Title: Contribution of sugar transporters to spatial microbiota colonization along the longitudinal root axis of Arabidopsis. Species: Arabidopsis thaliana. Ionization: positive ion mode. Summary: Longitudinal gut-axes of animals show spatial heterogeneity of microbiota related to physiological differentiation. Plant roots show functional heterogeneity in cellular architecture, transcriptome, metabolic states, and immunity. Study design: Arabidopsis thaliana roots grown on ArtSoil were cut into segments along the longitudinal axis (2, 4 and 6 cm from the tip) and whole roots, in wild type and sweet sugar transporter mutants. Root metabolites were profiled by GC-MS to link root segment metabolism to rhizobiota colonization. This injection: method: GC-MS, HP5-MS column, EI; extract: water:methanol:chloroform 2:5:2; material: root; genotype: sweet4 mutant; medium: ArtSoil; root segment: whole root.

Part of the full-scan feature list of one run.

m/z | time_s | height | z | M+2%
268.1 | 894 | 3.6e3 | - | -
102.0 | 894 | 3.4e3 | - | -
278.1 | 894 | 3.4e3 | - | -
274.1 | 894 | 3.2e3 | - | -
376.1 | 894 | 3.1e3 | 1 | -
244.1 | 894 | 2.8e3 | - | -
246.1 | 894 | 2.5e3 | - | -
337.1 | 894 | 2.5e3 | 1 | 19
279.1 | 894 | 2.1e3 | - | -
344.1 | 894 | 2.0e3 | - | -
259.0 | 894 | 1.8e3 | - | -
342.1 | 894 | 1.8e3 | - | -
269.0 | 895 | 1.9e3 | - | -
302.1 | 895 | 1.9e3 | - | -
202.1 | 895 | 1.1e4 | - | -
328.1 | 896 | 5.3e3 | 1 | -
179.0 | 897 | 6.0e3 | - | -
281.1 | 897 | 3.5e3 | - | -
280.1 | 897 | 9.3e3 | - | -
354.1 | 897 | 3.0e3 | - | -
246.1 | 898 | 2.3e3 | - | -
245.1 | 898 | 5.6e3 | - | -
157.0 | 898 | 5.6e3 | - | -
315.1 | 898 | 2.3e3 | - | -
390.1 | 898 | 3.6e3 | 1 | 20
299.2 | 898 | 2.5e3 | - | -
244.1 | 900 | 1.5e4 | - | -
205.1 | 900 | 1.4e4 | 1 | -
117.0 | 900 | 9.8e3 | - | -
319.1 | 901 | 4.5e3 | 1 | -
363.1 | 904 | 2.1e3 | - | -
462.2 | 904 | 3.4e3 | 1 | -
346.1 | 904 | 3.4e3 | - | -
330.1 | 904 | 2.4e3 | - | -
143.0 | 904 | 4.8e3 | - | -
231.0 | 904 | 2.9e3 | - | -
175.0 | 904 | 2.4e3 | - | -
229.1 | 904 | 2.8e3 | - | -
319.1 | 905 | 3.9e3 | 1 | 24
160.0 | 905 | 3.8e3 | - | -
359.1 | 905 | 8.3e3 | - | -
361.1 | 905 | 5.2e3 | 1 | -
260.0 | 905 | 3.6e3 | - | -
142.0 | 905 | 2.8e3 | - | -
345.1 | 906 | 7.1e3 | - | -
259.1 | 906 | 5.7e3 | - | -
215.1 | 906 | 5.5e3 | - | -
331.1 | 906 | 5.4e3 | - | -
304.1 | 906 | 5.2e3 | - | -
303.1 | 906 | 4.9e3 | - | -
360.1 | 906 | 4.2e3 | - | -
450.2 | 906 | 4.1e3 | - | -
258.1 | 906 | 3.4e3 | - | -
257.0 | 906 | 2.8e3 | - | -
216.0 | 906 | 1.9e3 | - | -
419.1 | 906 | 1.9e3 | - | -
449.2 | 906 | 4.6e3 | - | -
305.1 | 906 | 3.9e3 | - | -
232.1 | 906 | 3.9e3 | - | -
451.2 | 906 | 2.3e3 | - | -
244.0 | 906 | 2.2e3 | - | -
169.0 | 906 | 2.0e3 | - | -
243.0 | 906 | 2.0e3 | - | -
245.0 | 906 | 1.9e3 | - | -
283.0 | 907 | 2.2e3 | - | -
221.1 | 907 | 6.4e3 | - | -
204.1 | 907 | 5.8e3 | - | -
282.0 | 907 | 3.1e3 | - | -
415.0 | 907 | 2.1e3 | 1 | -
281.0 | 908 | 9.3e3 | - | -
503.2 | 908 | 4.2e3 | 1 | -
355.1 | 908 | 4.1e3 | 1 | -
341.0 | 908 | 3.5e3 | 1 | 26
222.0 | 908 | 2.1e3 | - | -
430.1 | 908 | 2.0e3 | - | -
429.1 | 908 | 4.1e3 | - | -
361.1 | 910 | 3.6e3 | - | -
319.1 | 912 | 2.6e3 | 1 | -
227.1 | 917 | 1.3e4 | 1 | -
353.1 | 917 | 4.9e3 | 1 | 16
246.1 | 917 | 4.0e3 | - | -
318.1 | 917 | 2.1e3 | - | -
333.1 | 919 | 4.5e3 | - | -
292.1 | 919 | 4.0e3 | - | -
319.1 | 919 | 5.2e3 | 1 | 21
169.0 | 920 | 3.5e3 | - | -
189.0 | 920 | 1.3e4 | - | -
332.1 | 920 | 2.3e3 | - | -
233.0 | 920 | 2.0e3 | - | -
245.0 | 920 | 2.0e3 | - | -
103.0 | 920 | 1.3e4 | - | -
129.0 | 920 | 1.3e4 | - | -
305.1 | 920 | 6.9e3 | - | -
231.1 | 920 | 5.2e3 | - | -
243.1 | 920 | 4.8e3 | - | -
221.0 | 920 | 4.7e3 | 1 | 16
361.1 | 920 | 4.5e3 | 1 | 20
203.1 | 920 | 4.4e3 | - | -
190.1 | 920 | 3.5e3 | - | -
435.2 | 920 | 3.4e3 | 1 | 27
345.1 | 920 | 2.9e3 | - | -
271.1 | 920 | 2.6e3 | 1 | -
229.0 | 920 | 2.1e3 | - | -
232.0 | 920 | 2.0e3 | - | -
155.0 | 920 | 1.9e3 | - | -
230.1 | 920 | 1.8e3 | - | -
306.1 | 920 | 2.6e3 | - | -
317.1 | 920 | 1.9e3 | - | -
157.0 | 923 | 3.5e3 | - | -
291.1 | 923 | 4.4e3 | - | -
201.0 | 923 | 2.7e3 | - | -
247.1 | 923 | 2.2e3 | - | -
144.0 | 923 | 1.9e3 | - | -
293.2 | 926 | 9.2e3 | 1 | 10
211.0 | 928 | 7.6e3 | 1 | 16
340.1 | 928 | 3.6e3 | 1 | 11
243.0 | 928 | 5.2e3 | 1 | -
447.2 | 929 | 4.5e3 | 1 | 22
332.1 | 929 | 5.2e3 | - | -
190.1 | 929 | 4.2e3 | - | -
110.0 | 929 | 2.6e3 | - | -
327.1 | 929 | 2.7e3 | 1 | -
174.0 | 930 | 2.4e3 | - | -
118.0 | 931 | 2.5e3 | - | -
161.1 | 931 | 3.2e3 | - | -
117.0 | 932 | 1.6e4 | - | -
116.0 | 932 | 7.1e3 | - | -
128.0 | 932 | 2.0e3 | - | -
361.2 | 932 | 6.2e3 | 1 | 20
156.0 | 932 | 2.3e3 | - | -
160.0 | 932 | 1.9e3 | - | -
286.2 | 932 | 1.0e4 | 1 | 10
247.1 | 932 | 1.8e3 | - | -
175.0 | 933 | 2.4e3 | - | -
129.0 | 933 | 1.4e4 | - | -
190.0 | 933 | 4.9e3 | - | -
231.0 | 933 | 3.2e3 | - | -
102.0 | 933 | 3.1e3 | - | -
405.1 | 933 | 2.7e3 | - | -
379.1 | 933 | 2.4e3 | - | -
307.1 | 933 | 1.6e4 | 1 | 14
277.1 | 933 | 1.5e4 | - | -
204.1 | 933 | 1.4e4 | - | -
359.2 | 933 | 1.3e4 | 1 | -
433.2 | 933 | 1.3e4 | 1 | -
191.0 | 933 | 1.2e4 | 1 | 13
221.1 | 933 | 1.0e4 | 1 | 15
157.0 | 933 | 9.9e3 | 1 | 18
435.2 | 933 | 9.3e3 | 1 | -
229.1 | 933 | 9.3e3 | - | -
331.1 | 933 | 9.3e3 | 1 | -
143.0 | 933 | 8.0e3 | 1 | -
291.1 | 933 | 5.5e3 | - | -
278.1 | 933 | 5.3e3 | - | -
345.1 | 933 | 5.2e3 | 1 | 25
245.1 | 933 | 4.4e3 | 1 | -
220.1 | 933 | 3.5e3 | - | -
279.1 | 933 | 3.4e3 | 1 | -
230.1 | 933 | 3.1e3 | - | -
406.2 | 933 | 2.7e3 | - | -
169.0 | 933 | 2.3e3 | - | -
203.0 | 933 | 2.2e3 | - | -
407.2 | 933 | 2.1e3 | - | -
423.2 | 933 | 3.2e3 | 1 | 23
297.1 | 934 | 3.4e3 | 1 | -
295.1 | 935 | 3.3e3 | - | -
281.0 | 935 | 3.3e3 | - | -
140.0 | 936 | 1.1e4 | - | -
246.1 | 936 | 3.9e3 | - | -
290.1 | 936 | 2.3e3 | - | -
99.0 | 938 | 1.0e4 | - | -
101.0 | 938 | 7.6e3 | - | -
135.1 | 938 | 6.7e3 | - | -
172.0 | 938 | 5.0e3 | - | -
174.1 | 938 | 4.7e3 | - | -
68.0 | 938 | 4.6e3 | - | -
87.0 | 938 | 4.6e3 | - | -
195.1 | 938 | 4.5e3 | - | -
154.1 | 938 | 4.0e3 | - | -
86.0 | 938 | 4.0e3 | - | -
123.1 | 938 | 3.8e3 | - | -
163.1 | 938 | 3.4e3 | - | -
275.0 | 938 | 2.7e3 | - | -
153.0 | 938 | 2.6e3 | - | -
90.0 | 938 | 2.2e3 | - | -
181.1 | 938 | 2.1e3 | - | -
229.1 | 938 | 1.6e4 | - | -
171.1 | 938 | 1.6e4 | - | -
72.1 | 938 | 1.6e4 | - | -
67.0 | 938 | 1.5e4 | - | -
257.2 | 938 | 1.5e4 | - | -
111.1 | 938 | 1.4e4 | - | -
105.0 | 938 | 1.4e4 | - | -
71.1 | 938 | 1.3e4 | - | -
61.0 | 938 | 1.3e4 | 1 | 10
89.0 | 938 | 1.3e4 | - | -
84.1 | 938 | 1.3e4 | - | -
85.1 | 938 | 1.1e4 | - | -
299.2 | 938 | 1.0e4 | 1 | 11
109.1 | 938 | 1.0e4 | - | -
